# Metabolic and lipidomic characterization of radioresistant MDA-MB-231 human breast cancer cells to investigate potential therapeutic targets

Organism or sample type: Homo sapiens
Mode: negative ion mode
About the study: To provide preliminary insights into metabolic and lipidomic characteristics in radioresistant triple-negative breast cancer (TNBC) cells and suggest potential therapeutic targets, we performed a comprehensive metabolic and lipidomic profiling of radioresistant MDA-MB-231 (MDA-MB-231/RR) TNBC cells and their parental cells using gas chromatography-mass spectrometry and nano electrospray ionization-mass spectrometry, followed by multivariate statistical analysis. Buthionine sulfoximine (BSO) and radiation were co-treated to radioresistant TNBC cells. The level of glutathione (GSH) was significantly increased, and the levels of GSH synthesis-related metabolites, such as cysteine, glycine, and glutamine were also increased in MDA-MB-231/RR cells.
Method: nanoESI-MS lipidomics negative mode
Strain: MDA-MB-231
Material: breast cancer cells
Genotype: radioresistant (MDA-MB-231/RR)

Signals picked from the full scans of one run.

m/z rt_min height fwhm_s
774.6 1.58 3.1e3 5
551.1 1.58 4.4e3 10
773.7 1.58 2.8e3 5
623.9 1.58 2.7e3 10
789.5 1.59 6.1e3 6
538.5 1.59 5.6e3 2
607.4 1.59 4.6e3 2
835.6 1.59 4.1e3 5
721.6 1.59 3.7e3 1
1069.9 1.59 2.7e3 3
886.6 1.59 5.6e3 7
580.3 1.59 4.4e3 8
809.7 1.59 4.0e3 20
863.7 1.59 4.0e3 4
591.3 1.59 3.7e3 5
600.1 1.59 3.4e3 9
1040.6 1.59 4.1e3 8
719.6 1.59 4.0e3 6
790.9 1.59 2.6e3 3
582.2 1.59 5.5e3 2
718.6 1.59 5.4e3 4
594.9 1.59 4.1e3 2
640.1 1.59 3.2e3 8
622.0 1.59 3.1e3 1
748.6 1.60 5.7e3 7
556.9 1.60 5.5e3 10
511.1 1.60 5.3e3 4
1066.6 1.60 3.9e3 1
580.9 1.60 3.6e3 8
745.6 1.60 3.0e3 4
1062.9 1.60 2.7e3 1
560.6 1.60 5.7e3 2
595.7 1.60 4.4e3 2
633.2 1.60 3.2e3 2
831.7 1.60 2.9e3 2
835.1 1.60 2.8e3 3
759.3 1.60 5.8e3 2
560.0 1.60 5.2e3 12
550.1 1.60 4.5e3 6
719.6 1.60 3.6e3 3
533.0 1.60 3.3e3 9
607.6 1.60 4.7e3 3
617.0 1.60 3.2e3 4
550.8 1.60 2.7e3 2
628.3 1.60 2.6e3 3
538.8 1.60 6.5e3 7
559.3 1.60 6.2e3 1
595.1 1.60 5.2e3 5
790.7 1.60 4.9e3 1
863.8 1.60 4.2e3 1
588.2 1.61 4.9e3 1
592.3 1.61 4.3e3 2
576.1 1.61 4.0e3 9
722.6 1.61 3.5e3 6
539.1 1.61 7.4e3 9
613.9 1.61 5.2e3 6
592.2 1.61 4.9e3 7
1039.4 1.61 2.9e3 7
888.6 1.61 2.7e3 5
535.8 1.61 6.7e3 4
775.5 1.61 3.7e3 7
1062.6 1.61 3.3e3 8
1065.7 1.61 3.3e3 16
622.2 1.61 2.6e3 12
568.2 1.61 5.9e3 7
632.8 1.61 4.8e3 10
579.2 1.61 4.1e3 5
831.5 1.61 3.3e3 6
508.6 1.61 3.2e3 3
606.1 1.61 3.0e3 3
831.5 1.61 3.7e3 5
761.9 1.61 3.7e3 3
618.1 1.61 3.5e3 11
833.9 1.61 3.5e3 7
764.6 1.61 3.1e3 2
636.2 1.61 2.7e3 6
634.9 1.61 2.6e3 8
593.1 1.62 3.7e3 10
886.0 1.62 6.2e3 1
750.6 1.62 3.5e3 3
789.1 1.62 5.3e3 2
616.5 1.62 4.2e3 2
632.2 1.62 4.0e3 15
589.8 1.62 3.6e3 2
1038.3 1.62 2.6e3 4
807.6 1.62 6.9e3 4
761.0 1.62 5.2e3 4
588.5 1.62 4.6e3 2
559.7 1.62 4.5e3 4
606.1 1.62 4.0e3 2
1064.5 1.62 2.8e3 9
632.6 1.63 3.7e3 4
550.7 1.63 3.3e3 4
610.7 1.63 7.4e3 10
608.4 1.63 7.3e3 6
551.3 1.63 4.9e3 7
835.6 1.63 4.4e3 6
760.7 1.63 7.1e3 4
556.9 1.63 5.8e3 7
592.0 1.63 5.0e3 2
